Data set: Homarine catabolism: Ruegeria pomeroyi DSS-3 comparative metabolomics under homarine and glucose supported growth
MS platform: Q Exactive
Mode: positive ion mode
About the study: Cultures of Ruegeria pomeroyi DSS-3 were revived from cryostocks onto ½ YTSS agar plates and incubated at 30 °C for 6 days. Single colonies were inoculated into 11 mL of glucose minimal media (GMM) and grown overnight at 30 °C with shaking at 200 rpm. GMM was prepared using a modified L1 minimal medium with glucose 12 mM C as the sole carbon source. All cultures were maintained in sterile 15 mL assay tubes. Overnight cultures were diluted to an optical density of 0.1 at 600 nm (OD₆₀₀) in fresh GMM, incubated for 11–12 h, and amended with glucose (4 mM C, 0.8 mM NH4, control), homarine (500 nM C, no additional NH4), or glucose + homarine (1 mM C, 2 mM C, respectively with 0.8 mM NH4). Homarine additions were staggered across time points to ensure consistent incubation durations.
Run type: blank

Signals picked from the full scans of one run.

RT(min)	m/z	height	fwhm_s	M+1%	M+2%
4.35	98.0717	4.5e6	4	-	-
4.35	101.0713	2.6e6	4	-	-
4.35	73.0767	2.0e6	4	-	-
4.35	112.0872	1.8e6	4	-	-
4.35	97.0765	1.7e6	4	-	-
4.35	140.0818	1.3e6	4	-	-
4.35	110.0716	1.2e6	4	-	-
4.35	122.0714	9.6e5	4	-	-
4.35	137.0822	8.8e5	6	-	-
4.35	124.0870	8.6e5	4	-	-
4.35	151.0976	6.2e5	4	-	-
4.35	136.0869	5.8e5	6	-	-
4.35	154.0974	5.7e5	6	-	-
4.35	102.0666	4.8e5	4	-	-
4.35	126.0663	4.7e5	4	-	-
4.35	125.0823	4.3e5	4	-	-
4.35	85.0766	4.3e5	4	-	-
4.35	84.0562	4.3e5	4	-	-
4.35	117.0661	4.1e5	4	-	-
4.35	113.0712	3.8e5	4	-	-
4.35	145.0971	3.7e5	4	-	-
4.35	128.0819	3.5e5	6	-	-
4.35	127.0867	3.3e5	4	-	-
4.35	87.0558	3.3e5	4	-	-
4.35	115.0868	3.2e5	4	-	-
4.35	152.0818	3.1e5	6	-	-
4.35	156.0768	3.1e5	4	-	-
4.35	149.0822	3.1e5	8	-	-
4.35	99.0557	3.0e5	4	-	-
4.35	114.0664	2.9e5	4	-	-
4.35	125.0711	2.8e5	4	-	-
4.35	103.0870	2.8e5	4	-	-
4.35	89.0715	2.6e5	4	-	-
4.35	100.0510	2.6e5	4	-	-
4.35	138.0662	2.5e5	4	-	-
4.35	126.1027	2.3e5	4	-	-
4.35	111.0920	2.2e5	4	-	-
4.35	108.0559	2.1e5	6	-	-
4.35	111.0556	2.1e5	4	-	-
4.35	150.1025	2.0e5	5	-	-
4.35	87.0922	2.0e5	4	-	-
4.35	153.0770	2.0e5	4	-	-
4.35	75.0560	2.0e5	4	-	-
4.35	144.0767	1.7e5	9	-	-
4.42	178.1226	2.3e5	296	-	-
4.48	98.0717	1.8e6	4	-	-
4.48	101.0714	9.3e5	5	-	-
4.48	73.0767	8.5e5	5	-	-
4.48	112.0872	4.9e5	5	-	-
4.48	97.0765	2.9e5	5	-	-
4.48	140.0818	2.8e5	6	-	-
4.48	102.0666	2.7e5	5	-	-
4.48	110.0716	2.6e5	5	-	-
4.48	89.0715	2.1e5	4	-	-
4.48	117.0661	1.9e5	4	-	-
4.48	137.0822	1.9e5	5	-	-
4.55	383.1529	2.8e5	45	-	-
4.56	88.0763	8.5e5	13	5	-
4.80	98.0717	2.2e5	4	-	-
4.85	166.0801	5.6e5	46	10	-
4.93	268.1039	3.2e6	32	11	-
4.93	134.1176	5.5e5	27	7	-
4.93	144.1383	1.8e5	28	9	-
5.01	86.0606	1.7e5	18	-	-
5.06	136.0618	6.1e5	30	-	-
5.17	98.0718	4.7e5	4	-	-
5.17	112.0873	2.6e5	4	-	-
5.17	97.0765	2.5e5	4	-	-
5.17	110.0716	1.9e5	4	-	-
5.17	122.0715	1.8e5	4	-	-
5.17	140.0819	1.7e5	4	-	-
5.31	98.0717	1.3e6	4	-	-
5.31	112.0873	5.4e5	4	-	-
5.31	97.0765	3.7e5	4	-	-
5.31	101.0714	3.4e5	4	-	-
5.31	110.0716	3.2e5	4	-	-
5.31	124.0871	2.1e5	4	-	-
5.31	140.0818	2.0e5	4	-	-
5.31	86.0606	1.8e5	17	-	-
5.31	146.0926	1.8e5	5	-	-
5.31	137.0823	1.7e5	5	-	-
5.39	97.0765	1.8e5	4	-	-
5.41	98.0717	6.9e5	3	-	-
5.41	73.0767	2.9e5	4	-	-
5.41	101.0714	2.8e5	4	-	-
5.41	112.0872	2.4e5	4	-	-
5.58	276.1957	7.5e5	410	-	-
5.77	338.3416	3.8e5	295	-	-
5.77	174.1365	3.1e5	31	12	-
5.77	98.0717	2.0e5	6	-	-
5.86	122.0966	3.4e6	439	-	-
5.89	97.0844	7.1e5	8	-	-
5.89	60.0452	3.2e5	255	-	-
5.91	136.1121	4.8e5	370	-	-
5.91	95.0245	2.1e5	195	-	-
5.92	123.0999	3.4e5	187	-	-
5.95	92.0374	1.1e6	539	-	-
5.95	118.0654	4.0e5	135	16	9
5.95	147.0917	2.2e5	405	-	-
5.95	86.0606	2.0e5	44	-	-
